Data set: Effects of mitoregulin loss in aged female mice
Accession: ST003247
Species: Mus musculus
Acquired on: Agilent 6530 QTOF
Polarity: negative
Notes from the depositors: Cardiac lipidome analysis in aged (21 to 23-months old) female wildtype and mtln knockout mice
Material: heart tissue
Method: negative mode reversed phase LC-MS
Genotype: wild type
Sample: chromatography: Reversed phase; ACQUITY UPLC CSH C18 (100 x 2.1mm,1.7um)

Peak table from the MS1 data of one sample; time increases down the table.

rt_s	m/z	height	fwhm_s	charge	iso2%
617	876.6	2.7e2	3	-	-
622	836.5	4.8e2	9	-	-
622	782.6	4.5e2	4	-	-
622	758.6	4.4e2	12	-	-
622	692.5	3.9e2	11	-	-
622	768.5	3.4e2	5	-	-
622	734.5	3.2e2	4	-	-
622	1100.8	2.7e2	5	-	-
623	810.5	4.9e2	4	-	-
623	787.5	3.1e2	4	-	-
624	932.5	4.4e2	4	-	-
624	527.4	4.0e2	20	-	-
625	100.9	3.0e2	9	-	-
626	181.1	3.9e2	4	-	-
626	311.2	3.8e2	5	-	-
626	858.5	3.8e2	13	-	-
626	325.2	3.4e2	7	-	-
627	312.1	3.1e2	4	-	-
627	586.3	2.8e2	4	-	-
630	736.6	2.3e2	6	-	-
631	836.6	5.0e2	8	-	-
631	806.6	4.9e2	16	-	-
631	742.5	3.3e2	9	-	-
632	829.6	3.9e2	6	-	-
632	877.6	3.3e2	8	-	-
636	609.6	2.7e2	6	-	-
640	1057.7	2.6e2	4	-	-
641	761.6	3.5e2	6	-	-
642	586.3	3.6e2	18	-	-
644	720.5	3.9e2	10	-	-
648	695.6	4.0e2	6	-	-
650	834.6	3.1e2	17	-	-
652	803.6	2.6e2	14	-	-
652	815.5	3.1e2	4	-	-
653	183.0	3.0e2	15	-	-
657	713.6	3.5e2	5	-	-
661	751.5	3.4e2	4	-	-
662	1010.7	4.3e2	8	-	-
664	887.7	4.6e2	6	1	-
664	890.7	3.1e2	5	-	-
664	853.6	2.4e2	9	-	-
664	147.0	3.5e2	5	-	-
664	881.6	2.3e2	7	-	-
665	211.9	5.3e2	7	-	-
665	379.3	3.4e2	5	-	-
665	834.6	3.0e2	10	-	-
665	692.6	2.8e2	7	-	-
668	609.6	3.7e2	10	-	-
669	443.2	3.8e2	60	-	-
669	491.4	5.1e2	61	-	-
671	691.5	3.2e2	9	-	-
675	765.5	3.2e2	4	-	-
676	767.5	2.5e2	6	-	-
676	652.6	5.1e2	6	-	-
678	876.6	2.5e2	8	-	-
679	828.6	3.3e2	6	-	-
679	713.6	3.3e2	4	-	-
680	1592.0	3.1e2	4	1	-
684	805.6	3.0e2	21	-	-
684	832.6	3.1e2	13	-	-
687	803.6	4.0e2	21	-	-
689	691.5	3.0e2	11	-	-
689	316.7	3.7e2	82	-	-
691	1493.9	3.5e2	6	1	-
693	827.6	2.5e2	4	-	-
696	761.7	3.8e2	4	-	-
698	1565.9	4.4e2	6	1	-
701	211.9	4.3e2	8	-	-
702	147.0	4.6e2	6	-	-
703	968.0	2.5e2	5	-	-
703	789.5	2.6e2	5	-	-
705	827.6	2.6e2	9	-	-
708	874.6	2.5e2	6	-	-
709	1521.0	3.7e2	9	-	-
709	691.5	2.8e2	6	-	-
720	748.7	3.4e2	3	-	-
721	491.4	5.3e2	28	-	-
721	1547.0	4.9e2	9	-	-
721	680.7	4.4e2	5	-	-
723	776.5	4.1e2	9	-	-
723	760.5	4.0e2	5	-	-
723	1395.9	3.6e2	5	1	-
723	772.5	2.9e2	9	-	-
724	586.3	4.4e2	41	-	-
725	722.7	5.0e2	7	-	-
726	443.2	4.2e2	27	-	-
726	789.5	2.3e2	6	-	-
728	775.5	3.0e2	12	-	-
740	1520.0	4.5e2	8	-	-
741	806.6	3.0e2	6	-	-
744	778.6	2.9e2	11	-	-
748	691.5	3.3e2	11	-	-
748	874.6	2.6e2	9	-	-
749	887.5	3.2e2	13	-	-
750	776.5	2.9e2	13	-	-
762	1499.0	3.4e2	8	-	-
762	316.7	2.6e2	8	-	-
764	738.5	3.1e2	4	-	-
765	775.5	2.6e2	9	-	-
770	1526.0	2.7e2	5	1	-
771	830.6	3.4e2	42	-	-
772	748.5	2.5e2	6	-	-
775	276.8	3.6e2	11	-	-
777	147.0	2.6e2	4	-	-
780	775.5	2.2e2	4	-	-
785	739.0	3.2e2	5	-	-
786	738.5	4.0e2	6	-	-
788	1091.8	3.2e2	6	-	-
790	830.6	2.5e2	9	-	-
795	1226.9	2.6e2	6	-	-
797	830.6	3.5e2	12	-	-
797	311.2	2.6e2	9	-	-
797	775.5	3.4e2	9	-	-
806	1454.0	4.7e2	9	1	-
808	1480.0	3.3e2	5	1	-
813	130.0	4.7e2	9	-	-
813	181.1	4.4e2	11	-	-
814	747.5	2.5e2	3	-	-
815	230.0	3.3e2	6	-	-
816	976.8	3.3e2	4	-	-
817	491.4	2.6e2	17	-	-
819	379.3	2.6e2	7	-	-
821	930.9	3.7e2	5	-	-
824	1404.0	3.7e2	6	1	-
826	380.7	2.3e2	6	-	-
831	262.9	2.3e2	4	-	-
838	378.3	3.5e2	10	-	-
839	130.0	4.8e2	16	-	-
840	179.1	3.7e2	6	-	-
840	103.0	3.0e2	5	-	-
841	230.0	5.2e2	9	-	-
841	249.0	4.3e2	10	-	-
841	379.3	3.4e2	16	-	-
841	119.0	2.8e2	7	-	-
841	766.5	2.5e2	9	-	-
842	194.9	4.2e2	41	-	-
851	311.2	2.6e2	9	-	-
852	1040.8	3.9e2	3	-	-
854	747.5	3.7e2	11	1	-
854	855.6	3.4e2	10	-	-
855	763.5	3.7e2	9	-	-
855	802.6	3.1e2	9	-	-
855	830.6	2.8e2	4	-	-
856	325.2	2.6e2	9	-	-
856	792.5	3.4e2	14	-	-
857	380.7	3.1e2	12	-	-
862	491.4	2.9e2	4	-	-
863	379.3	3.6e2	9	-	-
863	130.0	4.7e2	9	-	-
863	249.0	3.6e2	6	-	-
864	378.3	3.3e2	6	-	-
864	179.1	3.3e2	5	-	-
866	230.0	3.5e2	6	-	-
867	194.9	5.0e2	12	-	-
873	834.6	3.5e2	20	-	-
874	378.3	3.2e2	7	-	-
874	776.5	3.0e2	5	-	-
875	764.5	3.0e2	12	-	-
878	262.9	3.7e2	11	-	-
880	1053.9	3.7e2	3	1	-
881	881.6	3.7e2	23	-	-
882	874.6	4.9e2	31	-	-
882	767.5	3.5e2	25	-	-
883	748.5	4.5e2	22	-	-
883	803.6	3.0e2	7	-	-
883	778.6	3.8e2	24	-	-
883	839.7	3.4e2	4	-	-
884	876.6	3.5e2	25	-	-
884	831.6	2.5e2	8	-	-
885	775.5	4.7e2	36	1	-
885	772.5	4.2e2	27	-	-
885	832.6	3.4e2	24	-	-
885	802.6	5.2e2	41	-	-
885	853.6	3.1e2	18	-	-
887	1324.1	3.9e2	6	1	-
887	865.7	3.8e2	11	-	-
888	891.7	2.6e2	10	-	-
890	379.3	3.7e2	28	-	-
890	378.3	3.0e2	11	-	-
891	879.7	3.7e2	13	-	-
892	867.7	3.3e2	14	-	-
892	905.8	3.0e2	5	-	-
892	855.7	2.7e2	11	-	-
893	197.8	3.2e2	16	-	-
893	1123.0	4.4e2	3	-	-
893	869.8	3.2e2	7	-	-
894	881.8	4.5e2	12	-	-
894	895.8	3.9e2	9	-	-
894	897.8	3.1e2	9	-	-
895	893.8	4.1e2	10	-	-
895	907.8	3.7e2	9	1	-
895	919.8	2.8e2	6	-	-
895	909.8	3.3e2	11	-	-
895	883.8	3.1e2	10	-	-
896	160.8	3.2e2	7	-	-
896	911.8	3.2e2	8	-	-
896	921.8	3.2e2	9	-	-
896	287.7	3.2e2	5	-	-
897	252.8	2.4e2	9	-	-
899	923.8	3.2e2	10	-	-
900	935.8	3.4e2	7	-	-
900	379.7	2.9e2	4	-	-
900	925.8	3.2e2	5	-	-
900	947.8	2.8e2	6	-	-
901	100.9	3.1e2	23	-	-
902	937.8	3.3e2	7	-	-
902	949.8	3.0e2	6	-	-
902	963.8	2.6e2	8	-	-
903	951.8	3.0e2	8	-	-
903	977.9	2.8e2	5	-	-
906	967.9	2.4e2	8	-	-
907	184.9	2.8e2	6	-	-
908	119.9	4.1e2	39	-	-
911	194.9	2.8e2	8	-	-
912	446.6	5.1e2	62	-	-
912	130.0	3.4e2	11	-	-
919	103.0	3.2e2	9	-	-
919	378.3	3.0e2	22	-	-
920	181.1	4.9e2	65	-	-
921	448.6	3.2e2	33	-	-
922	379.3	3.5e2	28	-	-
924	130.0	3.3e2	30	-	-
930	103.0	3.3e2	26	-	-
939	194.9	3.4e2	30	-	-
943	968.0	2.5e2	6	-	-
945	378.3	2.9e2	7	-	-
956	378.3	2.6e2	9	-	-
961	762.5	2.5e2	7	-	-
963	194.9	2.5e2	6	-	-
966	378.3	2.6e2	5	-	-
978	181.1	2.6e2	11	-	-
983	446.6	2.8e2	7	-	-
989	181.1	3.1e2	11	-	-
989	446.6	2.3e2	4	-	-
993	491.4	2.6e2	10	-	-
1001	491.4	2.7e2	3	-	-
1003	339.2	3.2e2	16	-	-
1010	378.3	4.1e2	87	-	-
1010	968.0	2.7e2	8	-	-
1018	339.2	2.8e2	3	-	-
1021	491.4	3.1e2	25	-	-
1028	181.1	2.2e2	7	-	-
1030	147.0	2.7e2	12	-	-
1033	339.2	3.2e2	13	-	-
1042	491.4	3.2e2	24	-	-
1050	311.2	4.7e2	193	-	-
1050	339.2	2.6e2	13	-	-
1051	325.2	4.1e2	195	-	-
1054	380.7	4.6e2	87	-	-
